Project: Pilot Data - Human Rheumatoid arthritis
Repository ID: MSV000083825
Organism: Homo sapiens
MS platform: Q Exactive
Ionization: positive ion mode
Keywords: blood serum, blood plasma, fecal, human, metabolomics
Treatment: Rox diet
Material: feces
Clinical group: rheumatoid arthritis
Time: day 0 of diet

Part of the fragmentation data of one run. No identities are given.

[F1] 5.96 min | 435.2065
412.191:100 371.189:15 394.181:10 323.095:9 305.122:8 366.185:8 364.170:8 346.160:7 291.103:7 296.107:7

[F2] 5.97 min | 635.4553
355.216:100 337.205:44 373.226:13 635.456:10

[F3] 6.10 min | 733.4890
395.209:100 241.037:29 227.021:19 203.021:17 245.031:15 255.052:14 297.099:14 213.042:11 181.052:10 229.037:10

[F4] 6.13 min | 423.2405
377.237:100 98.975:61 116.986:39 134.996:20 335.226:19 84.960:9 359.225:6 363.222:6 162.991:6 95.085:4

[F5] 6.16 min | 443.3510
443.346:100 165.091:32 425.342:20 149.096:13 201.128:13 285.185:11 69.070:10 93.070:10 95.086:9 173.096:9

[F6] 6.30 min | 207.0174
115.964:100 133.975:45 184.002:22 165.991:9 156.991:6 116.972:4

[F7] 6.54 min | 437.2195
437.223:100 283.048:35 157.016:35 171.032:32 269.032:31 169.016:31 185.011:30 199.026:29 181.053:28 195.032:28

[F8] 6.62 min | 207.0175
115.964:100 133.975:45 184.002:21 165.991:10 156.991:6 116.972:4

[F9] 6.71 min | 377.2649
336.259:100 377.267:24 335.256:18

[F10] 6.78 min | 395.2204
331.178:100 349.189:66 189.006:63 174.990:54 173.011:44 177.006:39 313.167:28 116.972:25 158.995:24 203.021:20

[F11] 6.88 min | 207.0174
115.964:100 133.975:44 184.002:20 165.991:9 156.991:5 116.972:4

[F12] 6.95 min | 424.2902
424.285:100 156.034:8 137.877:8

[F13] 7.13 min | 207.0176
115.964:100 133.975:43 184.002:22 165.991:9 156.991:6 116.972:4

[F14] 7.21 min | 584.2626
299.139:100 286.131:39 227.118:10 584.261:6 145.101:6 211.087:5 271.109:5 352.239:4

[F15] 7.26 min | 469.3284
187.037:100 469.323:50 159.093:16 160.075:15 177.102:9 160.970:7 96.132:7 223.799:6 79.965:6

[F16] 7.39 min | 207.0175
115.964:100 133.975:44 184.002:23 165.991:6 156.991:6 116.972:4

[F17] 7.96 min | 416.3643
151.075:100 416.365:74 191.107:30 150.068:25 152.083:11 164.083:5 177.091:4

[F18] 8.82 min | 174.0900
174.090:100 133.064:33 92.037:16 167.214:7 104.951:6

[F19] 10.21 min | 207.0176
115.964:100 133.975:42 184.002:21 165.991:9 156.991:5 116.972:4
